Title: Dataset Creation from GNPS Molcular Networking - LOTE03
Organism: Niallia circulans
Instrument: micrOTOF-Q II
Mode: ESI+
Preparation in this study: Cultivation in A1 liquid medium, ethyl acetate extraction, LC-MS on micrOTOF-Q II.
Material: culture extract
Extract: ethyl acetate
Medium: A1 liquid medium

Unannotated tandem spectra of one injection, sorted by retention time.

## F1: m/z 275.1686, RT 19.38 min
[85.066, 46.2]
[91.040, 36.5]
[105.063, 100.0]
[111.053, 34.4]
[128.060, 50.5]
[131.060, 29.0]
[143.036, 41.9]
[258.880, 18.3]

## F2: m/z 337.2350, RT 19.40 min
[91.052, 9.5]
[105.062, 27.0]
[107.041, 7.1]
[112.014, 13.2]
[113.029, 15.3]
[115.027, 9.3]
[119.049, 8.4]
[135.127, 8.2]
[144.074, 7.8]
[154.123, 7.8]
[177.069, 7.1]
[257.184, 7.8]
[269.088, 11.4]
[273.099, 7.1]
[274.191, 8.0]
[285.185, 13.4]
[286.166, 7.1]
[291.223, 12.1]
[292.147, 7.8]
[295.303, 7.3]
[296.020, 8.2]
[305.183, 8.6]
[306.082, 11.7]
[318.104, 7.3]
[318.247, 8.0]
[319.222, 13.8]
[321.255, 8.2]
[335.208, 100.0]

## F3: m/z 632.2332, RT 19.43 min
[101.057, 50.8]
[279.079, 29.7]
[290.132, 38.5]
[297.077, 58.2]
[298.093, 33.0]
[304.114, 25.9]
[337.230, 79.8]
[355.254, 66.7]
[364.143, 47.3]
[373.237, 27.1]
[382.161, 47.7]
[396.131, 48.7]
[411.236, 37.3]
[414.134, 61.0]
[415.213, 25.9]
[429.241, 82.4]
[437.348, 25.2]
[535.253, 76.5]
[536.258, 28.5]
[553.256, 100.0]
[554.264, 39.9]
[581.328, 70.6]
[584.218, 37.3]
[599.339, 24.9]
[613.422, 32.3]
[614.237, 36.8]
[629.400, 27.5]
[630.391, 65.8]

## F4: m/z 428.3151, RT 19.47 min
[91.047, 17.8]
[103.053, 18.7]
[105.063, 73.9]
[107.089, 49.2]
[119.086, 20.4]
[139.070, 19.6]
[266.170, 27.8]
[281.122, 41.3]
[292.112, 25.7]
[293.212, 25.7]
[309.216, 20.9]
[321.256, 80.9]
[338.183, 20.0]
[339.262, 100.0]
[340.284, 44.4]
[355.259, 82.2]
[356.266, 34.8]
[358.239, 21.7]
[364.284, 18.7]
[366.175, 20.9]
[373.254, 41.3]
[385.184, 18.7]
[392.200, 28.7]
[408.198, 28.3]
[410.219, 40.4]
[412.257, 20.4]
[425.360, 26.5]
[426.268, 79.1]

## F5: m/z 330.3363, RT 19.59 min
[93.065, 1.4]
[95.078, 3.3]
[97.071, 0.7]
[99.036, 0.8]
[103.041, 1.8]
[105.066, 13.4]
[106.068, 6.1]
[107.088, 1.4]
[109.092, 3.4]
[123.110, 1.1]
[124.072, 1.0]
[137.091, 0.8]
[267.185, 1.0]
[275.173, 1.4]
[277.213, 22.0]
[278.214, 3.2]
[279.233, 1.9]
[283.200, 0.8]
[293.219, 3.5]
[294.213, 0.7]
[295.222, 5.9]
[296.226, 1.8]
[297.260, 1.1]
[311.222, 1.9]
[312.216, 0.7]
[312.319, 2.5]
[313.219, 3.2]
[330.335, 100.0]

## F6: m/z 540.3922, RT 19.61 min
[101.054, 11.5]
[105.067, 5.0]
[107.071, 6.4]
[109.086, 2.1]
[115.073, 1.7]
[119.078, 1.5]
[273.190, 2.3]
[301.186, 1.7]
[319.247, 2.6]
[336.235, 1.8]
[337.245, 2.7]
[338.252, 1.7]
[355.262, 100.0]
[356.265, 27.6]
[357.281, 2.9]
[373.271, 30.4]
[374.266, 8.2]
[385.246, 1.7]
[387.259, 2.3]
[459.335, 2.6]
[467.308, 2.1]
[469.315, 2.4]
[485.333, 2.1]
[487.343, 3.4]
[488.342, 2.8]
[505.350, 1.7]
[525.340, 3.5]
[538.304, 3.9]

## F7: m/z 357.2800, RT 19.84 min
[91.046, 3.1]
[93.061, 1.2]
[95.080, 3.1]
[101.057, 1.3]
[103.050, 4.3]
[105.067, 80.8]
[106.068, 10.6]
[107.084, 8.7]
[109.099, 3.5]
[119.082, 4.8]
[121.095, 3.5]
[122.092, 5.2]
[123.097, 1.2]
[131.084, 1.3]
[133.099, 3.1]
[135.111, 2.0]
[257.213, 1.0]
[261.186, 1.9]
[275.199, 8.4]
[276.198, 1.2]
[289.210, 2.2]
[296.292, 1.4]
[301.220, 1.0]
[321.248, 3.9]
[339.263, 5.0]
[340.268, 1.5]
[355.265, 1.8]
[357.277, 100.0]

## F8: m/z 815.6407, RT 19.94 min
[262.203, 3.4]
[267.213, 3.5]
[280.143, 4.9]
[281.146, 4.0]
[281.246, 4.9]
[326.146, 16.6]
[351.303, 14.5]
[352.297, 7.0]
[355.256, 9.6]
[356.282, 4.2]
[357.275, 4.8]
[369.317, 58.6]
[370.322, 41.5]
[371.306, 3.6]
[373.277, 5.1]
[387.327, 100.0]
[388.333, 55.4]
[389.318, 12.7]
[391.259, 4.7]
[394.234, 3.5]
[405.330, 9.5]
[406.329, 9.2]
[408.276, 3.4]
[424.225, 7.9]
[424.335, 7.3]
[425.227, 15.6]
[426.313, 9.5]
[427.242, 3.8]

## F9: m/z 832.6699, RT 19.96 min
[280.148, 16.7]
[299.239, 8.3]
[326.147, 45.8]
[327.151, 36.9]
[351.293, 17.4]
[352.305, 7.3]
[353.340, 6.9]
[369.319, 56.2]
[370.312, 66.7]
[371.339, 11.6]
[387.326, 70.4]
[387.463, 9.4]
[388.318, 49.5]
[405.320, 14.9]
[405.430, 9.2]
[406.278, 7.7]
[407.237, 15.8]
[423.333, 9.5]
[424.227, 8.6]
[425.299, 7.3]
[440.369, 100.0]
[441.075, 8.0]
[441.362, 81.4]
[442.362, 15.2]
[443.238, 15.7]
[466.302, 7.3]
[491.324, 7.2]
[817.684, 7.7]

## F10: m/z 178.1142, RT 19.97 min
[103.050, 12.9]
[104.055, 2.3]
[105.067, 100.0]
[106.068, 11.9]
[122.095, 2.8]

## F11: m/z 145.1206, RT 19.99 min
[72.903, 20.2]
[98.007, 22.0]
[99.033, 12.1]
[100.025, 24.3]
[112.017, 74.6]
[113.029, 100.0]
[113.920, 6.4]
[114.020, 39.9]

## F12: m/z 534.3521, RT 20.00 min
[91.045, 2.3]
[105.065, 4.6]
[119.079, 4.3]
[123.118, 2.5]
[287.091, 2.3]
[326.147, 4.8]
[353.236, 2.3]
[355.213, 2.6]
[365.321, 10.9]
[383.330, 32.3]
[384.336, 9.7]
[399.302, 2.7]
[401.340, 45.1]
[402.347, 15.7]
[403.350, 2.8]
[414.293, 5.1]
[419.353, 2.5]
[437.379, 2.6]
[454.385, 15.1]
[455.374, 5.3]
[463.292, 100.0]
[464.291, 31.5]
[465.283, 12.6]
[481.294, 56.7]
[482.296, 16.7]
[483.304, 4.3]
[515.331, 3.6]
[532.359, 2.5]

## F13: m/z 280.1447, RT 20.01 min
[95.004, 14.3]
[95.074, 13.5]
[96.085, 18.8]
[96.999, 13.9]
[105.073, 100.0]
[109.131, 14.3]
[116.053, 13.5]
[125.013, 16.0]
[140.062, 11.1]
[145.096, 12.3]
[149.012, 20.1]
[150.022, 15.6]
[202.872, 3.3]
[262.233, 8.6]
[263.184, 16.8]
[278.108, 10.2]

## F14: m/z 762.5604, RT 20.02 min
[277.209, 8.8]
[280.142, 9.8]
[281.147, 5.6]
[291.235, 5.8]
[295.225, 6.8]
[324.088, 7.3]
[326.153, 31.6]
[327.145, 10.5]
[335.237, 5.8]
[337.235, 12.5]
[351.188, 11.8]
[355.272, 7.4]
[367.197, 8.8]
[369.146, 8.7]
[371.180, 17.5]
[373.183, 7.3]
[374.243, 7.3]
[387.225, 5.5]
[401.289, 19.8]
[407.309, 11.5]
[413.257, 6.3]
[415.195, 5.4]
[432.301, 6.1]
[437.196, 7.3]
[452.280, 8.7]
[625.406, 5.8]
[745.538, 8.1]
[762.561, 100.0]

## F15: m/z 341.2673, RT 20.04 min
[96.040, 1.2]
[103.049, 4.4]
[105.067, 100.0]
[106.067, 9.9]
[107.083, 1.2]
[114.042, 1.1]
[119.085, 1.4]
[122.093, 4.8]
[123.097, 1.3]
[132.072, 1.1]
[178.120, 1.3]
[260.112, 1.1]
[269.139, 1.9]
[271.142, 1.3]
[271.254, 2.6]
[272.228, 1.2]
[275.198, 1.3]
[277.205, 2.3]
[287.195, 1.4]
[288.188, 1.2]
[289.242, 2.6]
[296.292, 10.9]
[297.291, 3.4]
[305.232, 5.2]
[323.245, 3.2]
[324.275, 2.4]
[325.193, 3.7]
[339.231, 5.3]

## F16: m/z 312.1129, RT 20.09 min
[91.047, 4.6]
[93.062, 0.8]
[95.078, 2.4]
[97.063, 0.9]
[100.084, 0.9]
[105.061, 2.3]
[109.096, 1.1]
[113.056, 0.7]
[120.082, 0.9]
[125.088, 0.9]
[133.103, 1.3]
[140.049, 11.2]
[157.096, 0.7]
[167.070, 4.7]
[168.071, 0.8]
[185.078, 1.0]
[265.170, 3.4]
[266.171, 1.1]
[275.203, 1.8]
[277.212, 4.9]
[278.196, 1.1]
[292.198, 1.2]
[293.001, 0.7]
[293.204, 5.1]
[294.210, 1.6]
[295.217, 3.0]
[296.220, 1.3]
[312.114, 100.0]

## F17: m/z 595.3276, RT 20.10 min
[105.058, 1.9]
[110.060, 2.1]
[120.062, 2.4]
[122.093, 2.3]
[136.071, 2.1]
[199.095, 2.6]
[275.158, 2.0]
[279.068, 7.5]
[297.070, 27.0]
[298.079, 6.3]
[351.292, 1.7]
[352.168, 1.6]
[355.253, 3.5]
[369.297, 2.6]
[407.276, 1.8]
[414.294, 13.9]
[415.294, 4.6]
[419.282, 2.6]
[429.296, 5.2]
[518.312, 1.8]
[558.491, 1.9]
[560.343, 4.6]
[577.309, 8.1]
[579.337, 2.3]
[580.193, 1.7]
[592.370, 1.9]
[593.315, 2.6]
[595.320, 100.0]

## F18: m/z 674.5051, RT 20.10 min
[109.106, 7.4]
[117.089, 16.3]
[291.210, 18.4]
[311.218, 7.4]
[312.121, 7.8]
[335.218, 81.3]
[336.221, 19.0]
[337.220, 8.2]
[349.250, 15.3]
[351.228, 6.8]
[356.245, 6.7]
[359.220, 7.0]
[365.225, 6.6]
[367.134, 6.3]
[369.321, 6.4]
[407.290, 12.4]
[408.281, 6.6]
[414.280, 9.7]
[445.335, 17.6]
[446.335, 6.7]
[447.342, 6.5]
[448.315, 6.3]
[563.490, 9.6]
[655.323, 6.5]
[657.473, 44.6]
[658.495, 15.5]
[672.398, 9.2]
[674.505, 100.0]

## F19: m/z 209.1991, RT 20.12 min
[91.059, 2.2]
[94.065, 1.5]
[95.084, 1.6]
[102.089, 1.7]
[103.046, 21.6]
[104.057, 22.3]
[104.863, 1.9]
[105.066, 95.3]
[105.995, 1.5]
[106.072, 100.0]
[107.071, 3.3]
[108.070, 1.7]
[109.102, 1.8]
[111.082, 1.3]
[113.041, 2.6]
[115.058, 9.7]
[116.050, 2.0]
[122.097, 3.1]
[123.103, 2.8]
[134.077, 1.1]
[138.123, 1.2]
[139.050, 1.0]
[140.045, 3.0]
[149.137, 1.5]
[156.052, 1.5]
[167.065, 1.5]
[169.072, 1.0]

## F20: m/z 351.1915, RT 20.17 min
[105.065, 100.0]
[106.067, 26.0]
[107.069, 32.9]
[110.060, 19.0]
[113.031, 21.5]
[114.023, 21.5]
[126.041, 31.6]
[129.077, 18.4]
[144.051, 20.2]
[146.043, 26.0]
[262.006, 20.9]
[271.218, 31.0]
[273.189, 23.4]
[277.201, 27.8]
[278.190, 22.8]
[283.202, 24.0]
[291.173, 22.8]
[303.257, 22.2]
[304.109, 24.0]
[306.088, 24.7]
[307.184, 20.2]
[310.101, 19.0]
[317.222, 49.4]
[321.207, 26.0]
[333.242, 27.2]
[334.354, 21.5]
[335.290, 58.8]
[349.326, 21.5]

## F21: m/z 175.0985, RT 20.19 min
[92.898, 11.4]
[94.051, 10.1]
[103.051, 9.8]
[105.064, 100.0]
[107.081, 12.7]
[117.057, 10.1]
[119.038, 9.0]
[131.052, 4.2]

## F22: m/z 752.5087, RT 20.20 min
[268.259, 2.1]
[295.226, 1.3]
[299.255, 21.2]
[300.257, 5.0]
[313.234, 2.3]
[330.257, 2.6]
[335.220, 3.3]
[336.215, 1.1]
[422.263, 14.0]
[423.274, 3.3]
[440.276, 100.0]
[441.047, 1.2]
[441.280, 20.9]
[442.287, 4.2]

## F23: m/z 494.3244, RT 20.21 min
[91.044, 1.9]
[93.062, 1.4]
[95.079, 2.6]
[98.983, 2.9]
[104.101, 14.4]
[105.071, 2.2]
[109.112, 1.4]
[119.082, 1.6]
[124.996, 5.1]
[133.107, 1.6]
[305.179, 1.3]
[321.248, 1.8]
[332.211, 2.0]
[337.264, 1.2]
[339.269, 8.9]
[340.261, 2.8]
[355.265, 2.5]
[411.273, 1.2]
[414.156, 1.3]
[414.299, 100.0]
[415.305, 33.8]
[416.312, 2.7]
[443.304, 1.5]
[460.304, 6.0]
[460.456, 1.4]
[461.276, 2.1]
[476.320, 10.0]
[477.315, 4.3]

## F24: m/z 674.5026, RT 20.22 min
[117.089, 6.9]
[291.215, 23.6]
[292.207, 5.6]
[293.215, 12.5]
[309.223, 4.0]
[311.219, 20.0]
[312.223, 6.6]
[335.216, 44.6]
[336.227, 7.4]
[349.261, 23.5]
[354.241, 3.1]
[360.266, 5.0]
[361.280, 4.1]
[365.171, 3.7]
[367.260, 6.7]
[407.297, 17.9]
[408.314, 3.5]
[423.309, 3.7]
[425.309, 3.2]
[465.350, 4.6]
[483.349, 4.1]
[655.336, 4.0]
[657.473, 73.3]
[658.484, 22.2]
[659.453, 3.6]
[671.398, 3.9]
[672.483, 3.6]
[674.500, 100.0]

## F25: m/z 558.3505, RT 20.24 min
[105.075, 10.7]
[109.026, 31.7]
[295.226, 21.4]
[324.195, 11.9]
[335.209, 10.8]
[337.251, 35.3]
[339.261, 14.8]
[351.190, 17.8]
[355.259, 9.6]
[356.175, 11.5]
[367.183, 23.3]
[403.254, 28.6]
[404.246, 9.6]
[412.282, 69.8]
[413.295, 61.0]
[414.326, 13.5]
[415.294, 17.9]
[431.323, 19.3]
[447.294, 19.1]
[504.303, 10.6]
[505.309, 17.0]
[522.325, 100.0]
[523.320, 21.1]
[524.329, 9.6]
[540.322, 22.2]
[541.335, 16.8]
[555.263, 12.2]
[556.321, 16.2]

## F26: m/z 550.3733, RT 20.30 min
[95.078, 5.1]
[105.061, 5.7]
[110.099, 5.2]
[112.017, 5.2]
[295.222, 5.9]
[321.249, 7.8]
[335.243, 14.2]
[339.261, 14.8]
[351.216, 6.9]
[353.246, 8.6]
[373.271, 5.4]
[396.285, 7.1]
[414.295, 35.4]
[415.288, 20.4]
[495.335, 8.7]
[496.344, 8.3]
[499.345, 30.2]
[513.338, 13.7]
[514.345, 100.0]
[515.350, 27.1]
[516.357, 18.0]
[517.343, 11.0]
[518.347, 5.4]
[530.390, 5.4]
[532.333, 8.1]
[533.311, 8.6]
[535.359, 6.7]
[548.354, 9.5]

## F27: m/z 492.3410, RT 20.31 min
[104.097, 18.4]
[106.068, 10.2]
[109.089, 11.0]
[284.221, 16.1]
[300.282, 10.2]
[302.102, 15.7]
[309.236, 13.5]
[315.208, 10.8]
[317.125, 10.6]
[339.263, 10.4]
[356.289, 13.9]
[357.271, 14.5]
[361.258, 31.3]
[362.234, 16.8]
[362.327, 16.6]
[414.303, 100.0]
[430.255, 11.7]
[437.254, 13.3]
[457.310, 16.6]
[459.293, 11.7]
[460.309, 14.3]
[473.291, 19.2]
[474.240, 13.1]
[476.176, 16.1]
[476.295, 25.0]
[477.203, 11.0]
[490.204, 21.3]
[490.362, 27.6]

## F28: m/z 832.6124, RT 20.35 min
[299.257, 5.6]
[300.257, 3.0]
[319.242, 4.0]
[320.247, 2.6]
[337.249, 10.7]
[338.254, 5.6]
[357.275, 2.4]
[358.276, 1.3]
[369.278, 81.9]
[370.281, 54.2]
[371.284, 8.3]
[387.288, 50.5]
[388.292, 35.0]
[389.288, 5.9]
[405.298, 18.1]
[406.303, 11.5]
[407.303, 1.8]
[422.262, 1.3]
[423.309, 11.6]
[424.308, 9.8]
[425.307, 1.5]
[440.331, 100.0]
[441.334, 66.0]
[442.335, 12.8]
[443.341, 1.4]
[815.596, 3.5]
[816.604, 7.1]
[817.601, 3.0]

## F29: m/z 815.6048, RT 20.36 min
[107.082, 1.0]
[115.069, 2.1]
[275.195, 1.4]
[295.231, 1.4]
[319.241, 5.3]
[320.244, 2.7]
[327.225, 1.1]
[337.249, 7.2]
[338.253, 4.9]
[355.256, 1.3]
[357.276, 3.1]
[358.285, 1.6]
[369.277, 81.9]
[370.280, 51.5]
[371.282, 6.5]
[387.287, 100.0]
[388.291, 61.2]
[389.292, 10.1]
[405.297, 23.5]
[406.297, 13.3]
[407.300, 2.5]
[423.308, 6.0]
[424.313, 4.5]
[425.318, 1.2]
[798.596, 1.0]
[815.615, 1.9]

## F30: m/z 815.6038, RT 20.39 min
[107.081, 1.3]
[115.071, 1.2]
[275.197, 1.2]
[287.200, 1.3]
[295.233, 1.3]
[319.239, 5.2]
[320.245, 2.1]
[327.235, 1.3]
[337.250, 7.9]
[338.255, 5.0]
[355.264, 1.3]
[357.280, 3.5]
[358.282, 1.9]
[369.278, 86.9]
[370.280, 48.6]
[371.282, 6.9]
[387.287, 100.0]
[388.292, 56.6]
[389.294, 9.5]
[390.299, 1.0]
[405.297, 19.1]
[406.302, 13.0]
[407.304, 2.2]
[423.311, 5.4]
[424.309, 4.6]
[798.589, 1.4]
[815.601, 2.5]
